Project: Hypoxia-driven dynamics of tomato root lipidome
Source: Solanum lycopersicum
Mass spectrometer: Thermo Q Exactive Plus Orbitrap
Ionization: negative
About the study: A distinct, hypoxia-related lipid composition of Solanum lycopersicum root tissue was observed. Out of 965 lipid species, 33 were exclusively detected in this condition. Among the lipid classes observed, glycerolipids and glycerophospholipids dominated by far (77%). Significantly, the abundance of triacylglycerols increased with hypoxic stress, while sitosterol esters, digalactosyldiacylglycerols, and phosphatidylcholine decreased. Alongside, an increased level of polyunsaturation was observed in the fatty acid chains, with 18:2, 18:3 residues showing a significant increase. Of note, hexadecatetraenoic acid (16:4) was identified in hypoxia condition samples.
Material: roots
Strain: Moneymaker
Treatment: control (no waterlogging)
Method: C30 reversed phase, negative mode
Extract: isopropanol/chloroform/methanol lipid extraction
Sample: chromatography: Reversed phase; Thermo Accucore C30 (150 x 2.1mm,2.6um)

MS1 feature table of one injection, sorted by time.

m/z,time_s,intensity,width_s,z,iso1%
997.6098,730,5.3e4,14,-,-
100.9245,731,5.1e5,19,1,8
136.8905,731,2.1e5,53,-,-
144.9294,731,9.0e4,8,-,-
176.9124,731,8.3e4,34,-,-
116.9694,731,6.5e4,10,-,-
597.1889,733,2.2e5,30,1,41
112.9810,733,1.6e5,21,-,-
101.9227,733,1.5e5,59,-,-
437.2060,733,1.3e5,19,-,-
802.5520,733,1.3e5,11,-,-
146.9380,733,7.2e4,40,-,-
255.2329,733,6.3e4,27,-,-
159.9817,733,6.3e4,24,-,-
807.5031,733,5.4e4,11,-,-
630.1287,733,5.4e4,32,-,-
130.9278,735,4.0e5,21,-,-
724.4930,735,3.5e5,10,1,48
131.9144,735,2.7e5,37,-,-
144.9162,735,9.3e4,27,-,-
583.1367,735,7.8e4,16,1,61
144.9175,735,6.4e4,14,-,-
145.9301,736,4.4e5,37,-,-
687.4806,736,3.5e5,16,-,-
134.9206,736,2.4e5,59,-,-
115.9154,736,1.8e5,29,-,-
112.9802,736,1.7e5,22,-,-
115.9228,736,1.6e5,35,-,-
128.9273,736,1.4e5,38,-,-
115.8782,736,1.4e5,10,-,-
210.9160,736,1.3e5,14,-,-
112.9447,736,1.3e5,17,-,-
112.9875,736,1.2e5,21,-,-
242.9057,736,1.1e5,11,-,-
135.8937,736,9.3e4,22,-,-
795.5300,736,8.6e4,11,-,-
340.8598,736,7.7e4,13,-,-
116.8854,736,7.5e4,18,-,-
116.9306,736,7.5e4,35,-,-
206.9722,736,7.4e4,16,-,-
407.1688,736,7.2e4,14,-,-
144.8652,736,6.9e4,35,-,-
303.8986,738,4.2e5,13,1,22
201.8585,738,3.8e5,11,-,-
226.9782,738,3.0e5,13,-,-
770.4983,738,3.0e5,11,1,41
160.9174,738,2.8e5,34,-,-
256.9064,738,2.6e5,13,-,-
198.8638,738,1.6e5,13,-,-
260.8991,738,1.4e5,16,-,-
200.8506,738,1.3e5,11,-,-
160.9900,738,1.2e5,34,-,-
157.9000,738,1.2e5,16,-,-
144.9165,738,1.0e5,21,-,-
257.9083,738,9.1e4,13,-,-
180.9726,738,7.3e4,18,-,-
338.8579,738,7.3e4,14,-,-
112.9977,738,6.1e4,13,-,-
779.5320,738,5.9e4,6,-,-
158.8922,738,5.8e4,20,-,-
343.8531,738,5.7e4,22,-,-
743.4869,738,5.5e4,17,1,39
401.8808,738,5.0e4,10,-,-
259.9007,739,5.6e5,13,1,8
199.8504,739,5.3e5,13,-,-
796.5125,739,2.7e5,8,1,51
417.8760,739,2.3e5,10,1,43
119.9230,739,1.7e5,16,-,-
334.8549,739,1.5e5,13,-,-
274.8960,739,1.3e5,13,-,-
341.8575,739,1.3e5,14,-,-
115.9596,739,1.2e5,18,-,-
228.9055,739,1.1e5,14,-,-
335.8563,739,1.1e5,13,-,-
202.8569,739,8.2e4,11,-,-
754.5399,739,7.9e4,10,1,56
244.8486,739,7.7e4,10,-,-
190.9205,739,7.1e4,26,-,-
197.8560,739,7.0e4,10,-,-
144.9786,739,6.3e4,11,-,-
762.5084,739,6.0e4,6,-,-
301.9041,739,5.4e4,13,-,-
193.9312,739,5.0e4,22,-,-
213.9102,741,2.2e5,14,1,11
336.8558,741,2.0e5,13,-,-
113.0232,741,1.9e5,33,-,-
333.8560,741,1.4e5,13,-,-
342.8552,741,1.4e5,14,-,-
160.9345,741,1.3e5,13,-,-
160.8916,741,1.1e5,21,-,-
332.8554,741,9.5e4,13,-,-
159.0388,741,9.3e4,24,-,-
214.9088,741,7.6e4,13,-,-
779.4982,741,6.4e4,10,-,-
228.8535,741,6.3e4,14,-,-
700.4823,741,6.1e4,13,-,-
206.8828,741,6.0e4,22,-,-
102.9365,741,5.8e4,18,-,-
307.9045,741,5.2e4,21,-,-
118.9255,743,3.8e5,8,-,-
750.5078,743,2.0e5,10,1,43
118.9315,743,1.4e5,34,-,-
330.8573,743,1.2e5,13,-,-
693.4752,743,1.2e5,10,1,25
116.9315,743,1.0e5,59,-,-
688.4838,743,1.0e5,13,-,-
158.9691,743,1.0e5,9,-,-
127.0388,743,8.7e4,81,-,-
115.9405,743,8.1e4,37,-,-
551.1989,743,7.3e4,16,-,-
261.9142,743,7.0e4,21,-,-
112.9895,743,6.5e4,63,-,-
132.9269,743,5.2e4,13,-,-
100.9447,743,5.0e4,19,-,-
726.4626,744,2.6e5,9,1,51
705.4720,744,1.9e5,17,-,-
680.4724,744,1.5e5,12,1,49
101.9400,744,1.3e5,54,-,-
643.4419,744,7.5e4,8,-,-
575.4353,744,5.5e4,8,-,-
158.9843,744,5.3e4,19,-,-
817.5148,746,5.2e5,17,1,51
612.4848,750,3.5e5,12,1,43
146.9224,750,3.3e5,67,-,-
975.4913,750,9.7e4,19,1,71
790.5514,753,1.9e5,17,-,-
974.4908,753,5.6e4,18,-,-
113.9249,755,4.0e5,6,-,-
780.5188,755,5.4e4,7,-,-
816.5317,756,4.9e4,16,-,-
772.5157,757,1.0e5,19,-,-
112.9978,757,5.0e4,9,-,-
754.5037,760,1.1e5,13,1,46
719.4877,760,9.1e4,13,1,48
766.5421,761,1.0e5,5,-,-
113.9249,762,3.6e5,7,-,-
112.9976,762,5.6e4,10,-,-
889.5305,763,1.1e5,7,1,52
766.5211,763,6.6e4,7,-,-
742.5482,765,5.7e5,9,1,46
985.6108,765,5.6e5,8,1,59
935.5206,765,1.3e5,8,1,68
947.5949,765,1.0e5,8,1,68
791.5306,765,9.0e4,8,1,49
856.5250,767,1.1e5,8,1,51
715.4562,767,8.8e4,18,1,54
578.4196,767,8.2e4,9,1,52
765.5159,767,5.9e4,8,-,-
773.5195,767,5.7e4,8,-,-
910.4555,767,5.7e4,10,1,44
767.4875,768,1.6e5,10,1,47
112.9799,768,9.8e4,24,-,-
127.0388,768,7.6e4,47,-,-
112.9452,770,1.0e5,16,-,-
115.9149,770,8.9e4,8,-,-
100.9245,772,3.1e5,13,-,-
741.4717,772,2.0e5,17,1,51
814.5612,772,1.7e5,13,1,58
112.9802,772,1.4e5,19,-,-
657.4503,772,9.6e4,20,1,43
303.8985,772,6.1e4,11,-,-
859.5345,773,4.9e5,13,1,54
101.9323,773,4.2e5,16,1,8
767.5317,773,3.4e5,8,1,44
840.5457,773,2.0e5,13,1,51
726.5504,773,1.7e5,14,1,68
112.9810,773,1.5e5,15,-,-
115.9151,773,1.0e5,16,-,-
437.2056,773,8.1e4,13,-,-
597.1889,773,7.9e4,13,1,46
872.4829,773,7.5e4,8,-,-
629.1269,773,7.1e4,8,-,-
762.5308,773,7.0e4,8,1,52
144.9586,773,6.8e4,16,-,-
884.5418,773,5.1e4,10,1,45
134.8934,775,3.3e5,11,-,-
130.9278,775,2.9e5,21,-,-
158.9691,775,1.1e5,17,-,-
115.9159,775,9.8e4,13,-,-
115.8785,775,7.0e4,18,-,-
116.9315,775,6.2e4,18,-,-
226.9782,775,5.9e4,15,-,-
158.9812,776,1.1e5,27,-,-
201.8585,776,8.3e4,16,-,-
158.9088,776,8.0e4,18,-,-
141.0182,776,7.3e4,126,-,-
199.8504,776,7.1e4,15,-,-
342.8552,776,6.9e4,18,-,-
341.8576,776,6.8e4,19,-,-
200.8583,778,4.4e5,13,-,-
643.1787,778,1.7e5,15,1,52
259.9008,778,1.6e5,13,-,-
256.9064,778,8.7e4,10,1,21
336.8557,778,7.3e4,11,-,-
213.9104,778,6.6e4,21,-,-
260.8992,778,6.3e4,10,-,-
333.8560,778,5.3e4,16,-,-
334.8552,778,5.0e4,10,-,-
239.0595,780,8.7e4,8,-,-
135.8936,780,8.3e4,13,-,-
157.9000,780,6.6e4,24,-,-
951.2347,781,5.2e5,8,-,-
952.2354,781,5.2e5,8,1,71
136.8905,781,2.2e5,13,-,-
313.0786,781,8.9e4,8,-,-
165.0399,781,7.9e4,8,-,-
561.5234,787,1.4e5,12,1,35
887.4387,787,9.7e4,18,-,-
577.4474,787,6.7e4,12,1,45
845.4282,789,2.2e5,18,1,63
838.4340,789,1.1e5,18,1,50
158.9812,789,8.0e4,15,-,-
886.4386,789,5.9e4,18,-,-
701.4961,790,5.2e5,15,-,-
831.5307,791,1.5e5,8,1,46
760.5579,791,1.1e5,18,1,48
888.4388,792,6.7e4,21,-,-
861.4225,792,5.0e4,15,1,67
842.4283,793,1.6e5,16,1,46
113.9249,794,5.4e5,19,-,-
767.5317,794,1.0e5,9,-,-
852.5753,794,7.0e4,18,1,51
192.8897,794,6.6e4,16,-,-
598.5058,796,2.5e5,13,1,46
752.5365,796,8.1e4,9,-,-
158.9077,796,6.3e4,33,-,-
722.6148,796,6.0e4,7,-,-
781.6325,796,5.9e4,9,-,-
756.5189,799,5.4e5,12,1,37
115.9152,799,1.2e5,26,-,-
112.9977,799,6.8e4,18,-,-
710.4666,801,2.9e5,10,1,58
596.4900,801,2.6e5,15,1,42
664.4778,801,1.0e5,13,1,44
771.5189,801,8.4e4,14,-,-
707.4874,804,1.5e5,14,1,52
768.5185,804,6.1e4,14,-,-
947.4605,804,6.0e4,6,-,-
112.9809,806,1.5e5,14,-,-
824.5462,806,6.7e4,14,-,-
835.5593,807,1.6e5,13,1,49
112.9801,807,1.5e5,16,-,-
181.0862,807,7.1e4,35,-,-
115.8781,807,6.7e4,31,-,-
859.5345,809,3.1e5,10,1,45
112.9977,809,7.2e4,21,-,-
973.6111,810,5.4e5,11,1,50
101.9323,810,4.4e5,36,-,-
798.5296,810,2.6e5,16,1,48
756.5634,810,1.4e5,8,1,36
112.9876,810,1.2e5,26,-,-
115.9595,810,8.9e4,34,-,-
159.0289,810,5.3e4,76,-,-
870.5410,810,5.1e4,11,1,59
892.6078,810,5.1e4,14,1,71
146.9224,812,3.2e5,42,-,-
776.5455,812,2.4e5,15,1,36
193.9311,812,5.5e4,48,-,-
112.9895,814,7.5e4,30,-,-
680.4879,814,5.5e4,11,-,-
144.9303,814,5.0e4,18,-,-
158.9898,814,5.0e4,10,-,-
683.4663,815,3.4e5,23,1,38
112.9809,815,1.9e5,19,-,-
437.2059,815,1.2e5,23,1,32
158.9691,815,1.2e5,32,-,-
101.9400,815,1.1e5,27,-,-
134.9265,815,8.8e4,23,-,-
159.0413,815,8.7e4,23,-,-
873.5498,815,7.2e4,10,1,53
156.8939,815,7.1e4,45,-,-
115.9249,815,5.8e4,23,-,-
100.9246,817,4.1e5,24,1,9
739.5409,817,2.3e5,15,-,-
781.5473,817,1.2e5,10,1,44
160.9345,817,1.1e5,21,-,-
119.9230,817,8.8e4,23,-,-
294.1795,817,6.8e4,31,-,-
144.9278,817,6.2e4,24,-,-
130.9278,819,3.5e5,23,-,-
134.9206,819,2.0e5,26,-,-
102.9306,819,1.8e5,31,-,-
128.9273,819,1.4e5,34,-,-
115.9607,819,1.1e5,23,-,-
737.5473,819,8.2e4,14,1,33
144.9163,819,8.0e4,30,-,-
188.8870,819,7.9e4,52,-,-
146.9379,819,7.6e4,23,-,-
483.1959,819,6.8e4,18,-,-
116.9690,819,6.8e4,21,-,-
840.4720,819,5.7e4,19,1,61
645.1810,819,5.1e4,29,-,-
144.9772,819,4.9e4,19,-,-
793.5147,820,2.5e5,13,1,42
112.9801,820,1.9e5,19,-,-
597.1890,820,1.7e5,24,1,36
115.9151,820,1.6e5,18,-,-
158.9676,820,1.5e5,27,-,-
786.5742,820,1.4e5,14,-,-
160.9901,820,1.2e5,18,-,-
159.0394,820,1.0e5,16,-,-
330.8571,820,9.1e4,18,-,-
407.1690,820,8.1e4,23,-,-
709.4818,820,7.9e4,19,-,-
338.8577,820,7.6e4,18,-,-
116.9229,820,7.3e4,19,-,-
158.9651,820,5.8e4,42,-,-
641.1844,820,5.6e4,15,-,-
202.8568,820,5.5e4,16,-,-
144.9801,820,5.0e4,21,-,-
784.5141,822,3.7e5,11,1,49
226.9782,822,2.7e5,19,-,-
160.9174,822,2.3e5,19,-,-
256.9064,822,2.1e5,16,-,-
764.5235,822,2.0e5,10,1,49
336.8558,822,1.7e5,16,-,-
224.8799,822,1.1e5,52,-,-
157.9000,822,1.1e5,21,-,-
228.9056,822,9.8e4,21,-,-
260.8991,822,9.6e4,16,-,-
583.1369,822,8.2e4,13,1,34
190.9205,822,7.5e4,15,-,-
214.9088,822,6.4e4,18,-,-
999.6254,822,6.3e4,11,-,-
161.8930,822,5.8e4,27,-,-
189.9204,823,5.1e5,24,-,-
259.9007,823,4.7e5,16,-,-
199.8504,823,3.0e5,19,-,-
201.8585,823,2.6e5,18,-,-
303.8986,823,2.3e5,16,1,28
213.9103,823,2.0e5,21,-,-
115.9236,823,1.6e5,23,-,-
112.9452,823,1.5e5,18,-,-
274.8960,823,1.3e5,16,-,-
115.8788,823,1.2e5,18,-,-
198.8638,823,1.1e5,18,-,-
115.9159,823,1.1e5,18,-,-
210.9159,823,1.1e5,18,-,-
629.1267,823,1.1e5,19,1,65
159.8929,823,9.9e4,23,-,-
160.8917,823,8.6e4,35,-,-
127.0388,823,8.2e4,49,-,-
144.9283,823,7.9e4,15,-,-
115.9405,823,7.6e4,24,-,-
770.5345,823,7.4e4,13,-,-
144.9169,823,7.4e4,18,-,-
159.9818,823,7.2e4,21,-,-
257.9083,823,6.8e4,21,-,-
206.9722,823,6.0e4,38,-,-
261.9142,823,5.8e4,24,-,-
340.8597,823,5.5e4,27,-,-
244.8487,823,5.5e4,16,-,-
228.8536,823,5.1e4,19,-,-
144.8656,823,5.0e4,26,-,-
142.9279,825,5.6e5,23,-,-
145.9301,825,3.6e5,26,-,-
101.9227,825,1.4e5,21,-,-
334.8548,825,1.2e5,18,-,-
333.8561,825,1.2e5,18,-,-
115.9228,825,1.1e5,23,-,-
417.8760,825,1.0e5,18,-,-
242.9058,825,8.8e4,14,-,-
335.8563,825,8.3e4,18,-,-
135.8936,825,8.2e4,22,-,-
721.5031,825,6.4e4,20,-,-
332.8555,825,6.1e4,18,-,-
180.9726,825,5.9e4,31,-,-
810.5278,825,5.8e4,11,-,-
164.8946,825,5.6e4,21,-,-
643.1789,827,3.0e5,26,1,51
131.9144,827,2.4e5,26,1,10
112.9884,827,1.9e5,38,-,-
342.8552,827,1.4e5,23,-,-
114.9886,827,1.3e5,37,-,-
341.8575,827,1.1e5,27,-,-
176.9124,827,7.9e4,16,-,-
158.9838,827,7.1e4,26,-,-
119.9334,827,5.1e4,15,-,-
173.9254,828,9.0e4,41,-,-
151.9878,828,7.0e4,43,-,-
774.5738,828,7.0e4,8,1,53
111.0074,828,5.3e4,72,-,-
764.5461,830,2.1e5,15,1,55
113.0232,830,1.7e5,8,-,-
551.1991,830,8.7e4,24,-,-
248.9605,830,7.5e4,7,-,-
112.9976,830,5.6e4,6,-,-
836.5808,834,5.2e4,17,1,61
112.9977,837,6.3e4,6,-,-
756.5189,838,2.9e5,17,1,40
742.5430,838,7.1e4,12,-,-
870.5489,838,5.7e4,19,-,-
113.0235,840,1.1e5,5,-,-
951.4904,840,1.1e5,18,1,63
950.4909,841,7.6e4,16,-,-
112.9977,842,5.0e4,4,-,-
770.5350,845,1.2e5,9,1,29
742.5345,845,1.2e5,8,-,-
113.9249,846,3.4e5,8,-,-
688.4918,846,2.1e5,10,1,29
